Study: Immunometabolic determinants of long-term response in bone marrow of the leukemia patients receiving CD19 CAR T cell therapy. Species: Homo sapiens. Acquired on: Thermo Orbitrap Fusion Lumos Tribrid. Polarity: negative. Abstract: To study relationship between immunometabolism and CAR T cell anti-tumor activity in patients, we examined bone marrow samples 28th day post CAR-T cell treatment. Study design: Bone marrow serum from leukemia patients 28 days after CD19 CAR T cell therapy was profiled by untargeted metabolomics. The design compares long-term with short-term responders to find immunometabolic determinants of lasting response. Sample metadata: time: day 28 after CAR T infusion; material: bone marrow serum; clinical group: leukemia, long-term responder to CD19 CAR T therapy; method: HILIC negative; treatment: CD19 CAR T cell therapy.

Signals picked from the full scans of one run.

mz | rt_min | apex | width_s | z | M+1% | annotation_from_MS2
554.3465 | 1.18 | 1.6e7 | 3 | 1 | 27 |
480.3099 | 1.18 | 4.7e6 | 3 | 1 | 25 |
254.9817 | 1.21 | 4.2e6 | 3 | 1 | 7 | C6H7O9S-
297.2436 | 1.21 | 3.2e6 | 5 | 1 | 19 |
266.0178 | 1.21 | 3.1e6 | 4 | 2 | 26 |
299.2592 | 1.21 | 2.4e6 | 5 | 1 | 18 |
112.9856 | 1.23 | 1.4e7 | 9 | - | - |
283.2642 | 1.23 | 1.0e7 | 17 | 1 | 20 |
311.2229 | 1.23 | 3.8e6 | 4 | 1 | 18 |
285.2071 | 1.23 | 3.3e6 | 3 | 1 | 17 |
309.2073 | 1.24 | 2.4e6 | 4 | 1 | 18 | C18H29O4-
283.1915 | 1.24 | 1.5e6 | 4 | 1 | 15 |
377.2004 | 1.25 | 2.8e7 | 3 | 1 | 21 | C18H33O6S-
379.2161 | 1.25 | 3.8e6 | 3 | 1 | 21 |
271.2279 | 1.25 | 2.0e6 | 7 | 1 | 18 | C16H31O3-
375.1848 | 1.26 | 5.4e6 | 5 | 1 | 19 |
238.0775 | 1.28 | 1.4e7 | 3 | 2 | 23 |
557.4579 | 1.28 | 3.6e6 | 5 | 1 | 41 |
583.2570 | 1.29 | 5.2e6 | 3 | 1 | 35 |
158.0612 | 1.29 | 2.6e6 | 10 | - | - |
112.9856 | 1.30 | 1.4e7 | 10 | 1 | 2 |
575.4685 | 1.30 | 3.0e6 | 6 | 1 | 38 | C36H63O5-
425.3642 | 1.31 | 2.8e6 | 3 | 1 | 26 | C26H49O4-
573.4530 | 1.31 | 2.5e6 | 6 | 1 | 36 | C36H61O5-
449.3640 | 1.31 | 2.2e6 | 4 | 1 | 27 |
224.0619 | 1.33 | 6.0e6 | 3 | 2 | 21 |
539.4320 | 1.33 | 4.7e6 | 4 | 1 | 34 | C32H59O6-
157.0870 | 1.33 | 4.0e6 | 4 | - | - |
473.3640 | 1.33 | 2.6e6 | 5 | 1 | 33 |
493.3902 | 1.33 | 2.1e6 | 7 | 1 | 37 |
521.4213 | 1.33 | 2.0e6 | 6 | 1 | 38 |
421.3329 | 1.33 | 1.9e6 | 3 | 1 | 29 |
577.4839 | 1.33 | 1.6e6 | 6 | 1 | 38 |
445.3328 | 1.34 | 1.3e7 | 2 | 1 | 30 | C28H45O4-
593.4794 | 1.34 | 9.1e6 | 4 | 1 | 38 | C36H65O6-
595.4949 | 1.34 | 9.0e6 | 5 | 1 | 40 | C36H67O6-
413.2008 | 1.34 | 6.1e6 | 3 | 1 | 23 |
447.3483 | 1.34 | 4.9e6 | 3 | 1 | 30 |
391.2857 | 1.34 | 4.1e6 | 3 | 1 | 23 |
519.4057 | 1.34 | 3.1e6 | 5 | 1 | 33 | C32H55O5-
517.3902 | 1.34 | 2.9e6 | 6 | 1 | 34 |
419.3172 | 1.34 | 1.5e6 | 5 | 1 | 28 |
467.3745 | 1.35 | 8.3e6 | 3 | 1 | 31 | C28H51O5-
465.3589 | 1.35 | 4.3e6 | 5 | 1 | 30 | C28H49O5-
463.3435 | 1.35 | 3.5e6 | 6 | 1 | 35 | C28H47O5-
491.3745 | 1.35 | 2.8e6 | 5 | 1 | 28 | C30H51O5-
591.4640 | 1.35 | 2.8e6 | 4 | 1 | 37 | C36H63O6-
489.3590 | 1.35 | 2.3e6 | 7 | 1 | 36 |
443.3173 | 1.35 | 1.9e6 | 3 | 1 | 27 |
439.3434 | 1.35 | 1.6e6 | 8 | 1 | 26 |
437.3277 | 1.36 | 2.2e6 | 5 | 1 | 29 |
227.9973 | 1.37 | 6.3e6 | 7 | 1 | 8 | C8H6NO5S-
293.1760 | 1.37 | 6.2e6 | 6 | 1 | 19 |
365.2698 | 1.37 | 3.1e6 | 3 | 1 | 23 |
236.1055 | 1.37 | 1.8e6 | 6 | 1 | 15 |
461.3279 | 1.37 | 1.5e6 | 6 | 1 | 32 |
511.4007 | 1.38 | 1.7e6 | 6 | 1 | 33 |
356.1717 | 1.38 | 1.5e6 | 4 | 1 | 17 |
341.2698 | 1.39 | 3.2e6 | 3 | 1 | 19 |
165.0921 | 1.39 | 3.1e6 | 3 | 1 | 10 | C10H13O2-
137.0244 | 1.39 | 2.3e6 | 3 | 1 | 8 |
537.4164 | 1.39 | 8.3e6 | 4 | 1 | 35 |
339.2542 | 1.39 | 3.5e6 | 3 | 1 | 20 |
171.0122 | 1.39 | 1.7e6 | 3 | - | - |
238.0775 | 1.40 | 1.1e7 | 3 | 2 | 25 |
337.2387 | 1.40 | 3.2e6 | 5 | 1 | 24 | C20H33O4-
351.2542 | 1.40 | 2.4e6 | 4 | 1 | 24 |
535.4008 | 1.40 | 2.3e6 | 4 | 1 | 32 |
325.2386 | 1.40 | 2.1e6 | 4 | 1 | 21 |
171.1027 | 1.40 | 1.5e6 | 5 | - | - |
313.2386 | 1.41 | 1.6e7 | 3 | 1 | 20 | C18H33O4-
263.1289 | 1.41 | 2.2e6 | 3 | - | - |
241.1810 | 1.41 | 1.6e6 | 5 | 1 | 15 |
483.3695 | 1.41 | 1.5e6 | 4 | 1 | 35 |
149.0608 | 1.41 | 1.5e6 | 2 | - | - |
431.3170 | 1.42 | 1.4e7 | 2 | 1 | 29 |
433.3325 | 1.42 | 5.7e6 | 2 | 1 | 30 |
271.2278 | 1.42 | 4.7e6 | 3 | 1 | 17 | C16H31O3-
401.2006 | 1.42 | 2.4e6 | 4 | 1 | 19 |
213.1496 | 1.42 | 2.1e6 | 2 | - | - |
335.2229 | 1.42 | 2.0e6 | 5 | 1 | 21 |
215.1652 | 1.42 | 1.9e6 | 2 | - | - |
157.0870 | 1.43 | 5.6e6 | 4 | 1 | 9 | C8H13O3-
188.0717 | 1.43 | 3.0e6 | 2 | 1 | 15 | C11H10NO2-
311.2228 | 1.44 | 1.9e7 | 10 | 1 | 20 | C18H31O4-
112.9859 | 1.44 | 9.4e6 | 2 | - | - |
299.2229 | 1.44 | 2.0e6 | 6 | 1 | 19 | C17H31O4-
427.2163 | 1.46 | 1.9e6 | 6 | 1 | 23 |
333.2069 | 1.46 | 1.6e6 | 10 | 1 | 21 |
557.3212 | 1.47 | 2.5e6 | 8 | 1 | 25 |
321.2072 | 1.47 | 1.5e6 | 8 | 1 | 16 |
146.9659 | 1.47 | 1.5e6 | 7 | - | - |
285.2071 | 1.50 | 1.2e7 | 7 | 1 | 18 | C16H29O4-
179.0575 | 1.51 | 1.6e7 | 3 | 1 | 8 |
112.9858 | 1.51 | 8.9e6 | 2 | - | - |
511.2738 | 1.53 | 2.4e6 | 5 | 1 | 32 |
309.2072 | 1.54 | 1.1e7 | 8 | 1 | 18 | C18H29O4-
319.1914 | 1.54 | 2.4e6 | 6 | 1 | 19 | C19H27O4-
224.0619 | 1.56 | 1.8e7 | 14 | 2 | 23 |
129.0310 | 1.56 | 6.2e6 | 4 | 1 | 4 | C4H5N2O3-
269.1758 | 1.56 | 2.2e6 | 6 | 1 | 15 | C15H25O4-
283.1914 | 1.57 | 7.6e6 | 9 | 1 | 17 |
391.2856 | 1.57 | 6.3e6 | 4 | 1 | 25 |
225.0597 | 1.57 | 1.5e6 | 13 | - | - |
271.1915 | 1.58 | 1.9e6 | 5 | 1 | 15 |
211.0836 | 1.59 | 1.8e6 | 8 | 1 | 9 | C8H11N4O3-
157.0870 | 1.60 | 6.7e6 | 5 | 1 | 9 | C8H13O3-
449.3277 | 1.60 | 5.6e6 | 3 | 1 | 30 |
297.2071 | 1.60 | 4.7e6 | 8 | 1 | 18 |
307.1915 | 1.61 | 3.4e6 | 14 | 1 | 20 | C18H27O4-
238.0775 | 1.63 | 5.3e6 | 15 | - | - |
130.0660 | 1.68 | 5.8e6 | 7 | 1 | 9 |
174.0560 | 1.68 | 5.7e6 | 7 | 1 | 11 | C10H8NO2-
195.0663 | 1.69 | 1.6e6 | 9 | 1 | 11 |
112.9858 | 1.70 | 9.9e6 | 2 | - | - |
112.9856 | 1.72 | 1.0e7 | 3 | - | - |
187.1340 | 1.73 | 2.2e6 | 17 | 1 | 12 | C10H19O3-
257.1758 | 1.74 | 6.6e6 | 13 | 1 | 15 |
185.1183 | 1.75 | 2.4e6 | 19 | 1 | 10 | C10H17O3-
281.1758 | 1.79 | 1.7e6 | 22 | 1 | 17 |
305.1758 | 1.81 | 1.6e6 | 14 | 1 | 20 |
116.9285 | 1.82 | 1.3e7 | 14 | 1 | 0 |
158.9391 | 1.82 | 1.3e7 | 82 | - | - |
144.0455 | 1.82 | 4.8e6 | 25 | - | - | Indole-3-carboxaldehyde, C9H7NO [M-H]-
112.9858 | 1.87 | 1.1e7 | 2 | - | - |
117.9286 | 1.89 | 1.6e6 | 55 | 1 | 9 |
159.9392 | 1.89 | 1.5e6 | 82 | - | - |
116.9285 | 1.93 | 1.3e7 | 3 | - | - |
255.1602 | 1.93 | 3.4e6 | 14 | 1 | 15 |
112.9858 | 1.94 | 1.0e7 | 2 | - | - |
267.1238 | 1.98 | 3.4e6 | 12 | 1 | 14 | C14H19O5-
129.0585 | 2.00 | 2.5e6 | 18 | 1 | 9 |
112.9858 | 2.03 | 1.0e7 | 2 | - | - |
281.1007 | 2.03 | 2.3e6 | 16 | 1 | 14 |
298.0150 | 2.03 | 1.5e6 | 21 | 1 | 16 |
129.0556 | 2.04 | 1.1e8 | 20 | 1 | 7 |
111.0200 | 2.04 | 2.3e6 | 9 | 1 | 4 |
216.0335 | 2.12 | 6.1e6 | 17 | 1 | 8 | C8H10NO4S-
159.1027 | 2.20 | 2.4e6 | 15 | 1 | 10 |
116.9287 | 2.21 | 1.2e7 | 2 | - | - |
78.9188 | 2.21 | 6.1e6 | 2 | - | - |
287.9942 | 2.23 | 2.2e7 | 236 | 1 | 15 |
112.9856 | 2.23 | 1.2e7 | 70 | - | - |
134.8946 | 2.23 | 2.3e6 | 9 | - | - |
279.1237 | 2.33 | 2.9e7 | 27 | 1 | 17 | C15H19O5-
116.9285 | 2.33 | 1.4e7 | 9 | - | - |
311.1687 | 2.33 | 6.5e6 | 22 | 1 | 17 | C17H27O3S-
293.1759 | 2.33 | 6.3e6 | 41 | 1 | 19 | C17H25O4-
325.1844 | 2.33 | 5.2e6 | 22 | 1 | 20 | C18H29O3S-
554.3468 | 2.33 | 4.0e6 | 25 | - | - |
225.0598 | 2.33 | 3.3e6 | 12 | 2 | 25 |
297.1530 | 2.33 | 2.6e6 | 20 | 1 | 15 | C16H25O3S-
339.2000 | 2.33 | 2.5e6 | 22 | 1 | 22 |
236.1054 | 2.33 | 1.7e6 | 20 | 1 | 14 |
246.0749 | 2.33 | 1.7e6 | 12 | - | - |
80.9168 | 2.34 | 6.2e7 | 7 | - | - |
224.0619 | 2.34 | 4.1e7 | 12 | 2 | 23 |
115.0400 | 2.34 | 2.9e7 | 18 | 1 | 6 |
151.0401 | 2.34 | 3.0e6 | 24 | 1 | 9 | C8H7O3-
301.1058 | 2.34 | 2.9e6 | 20 | 1 | 16 | C15H18NaO5-
229.1445 | 2.34 | 2.6e6 | 10 | 1 | 13 | C12H21O4-
107.0502 | 2.34 | 1.5e6 | 27 | 1 | 8 |
242.1762 | 2.34 | 1.4e6 | 17 | 1 | 13 |
116.9286 | 2.35 | 1.3e7 | 2 | - | - |
165.0418 | 2.35 | 4.2e6 | 10 | 1 | 7 | 1-Methylxanthine, C6H6N4O2 [M-H]-
253.1446 | 2.36 | 1.5e6 | 14 | 1 | 17 |
116.9285 | 2.42 | 1.1e7 | 26 | - | - |
80.9167 | 2.44 | 8.3e7 | 14 | - | - |
78.9188 | 2.44 | 7.5e7 | 19 | - | - |
80.9188 | 2.47 | 2.9e6 | 14 | - | - |
239.0925 | 2.48 | 4.4e6 | 30 | 1 | 13 | C12H15O5-
180.8421 | 2.50 | 9.6e6 | 16 | - | - |
178.8442 | 2.50 | 9.0e6 | 16 | - | - |
89.0244 | 2.55 | 2.7e6 | 8 | - | - | C3H5O3-
261.0074 | 2.66 | 1.8e6 | 13 | 1 | 11 |
241.1446 | 2.67 | 2.0e6 | 26 | 1 | 14 | C13H21O4-
89.0244 | 2.79 | 3.6e6 | 13 | - | - | C3H5O3-
113.0244 | 2.84 | 3.0e6 | 34 | - | - |
131.0350 | 2.84 | 2.4e6 | 33 | 1 | 6 |
89.0244 | 2.95 | 3.5e6 | 27 | - | - | C3H5O3-
131.0713 | 3.02 | 2.8e6 | 19 | - | - | C6H11O3-
131.0713 | 3.12 | 3.4e6 | 15 | - | - | C6H11O3-
165.0557 | 3.12 | 2.0e6 | 24 | 1 | 11 | 3-phenyllactic acid, C9H10O3 [M-H]-
112.9858 | 3.34 | 1.0e7 | 2 | - | - |
89.0245 | 3.36 | 3.1e6 | 4 | - | - | C3H5O3-
117.0557 | 3.38 | 3.8e6 | 4 | - | - |
281.1292 | 3.38 | 2.5e6 | 42 | - | - |
279.1236 | 3.41 | 1.4e8 | 43 | 1 | 17 | C15H19O5-
151.0401 | 3.41 | 1.2e7 | 45 | 1 | 9 | C8H7O3-
107.0502 | 3.41 | 7.5e6 | 12 | - | - | C7H7O-
117.0557 | 3.44 | 4.8e6 | 4 | - | - |
116.9285 | 3.49 | 9.0e6 | 42 | - | - |
254.0154 | 3.49 | 2.0e6 | 21 | 1 | 8 |
226.9964 | 3.51 | 3.5e6 | 21 | 1 | 7 | C6H8ClO7-
107.0504 | 3.53 | 4.3e6 | 4 | - | - | C7H7O-
89.0244 | 3.57 | 3.1e6 | 16 | - | - | C3H5O3-
116.9285 | 3.60 | 9.6e6 | 18 | - | - |
112.9859 | 3.71 | 1.0e7 | 2 | - | - |
107.0504 | 3.71 | 4.0e6 | 2 | - | - | C7H7O-
89.0244 | 3.75 | 3.1e6 | 11 | - | - | C3H5O3-
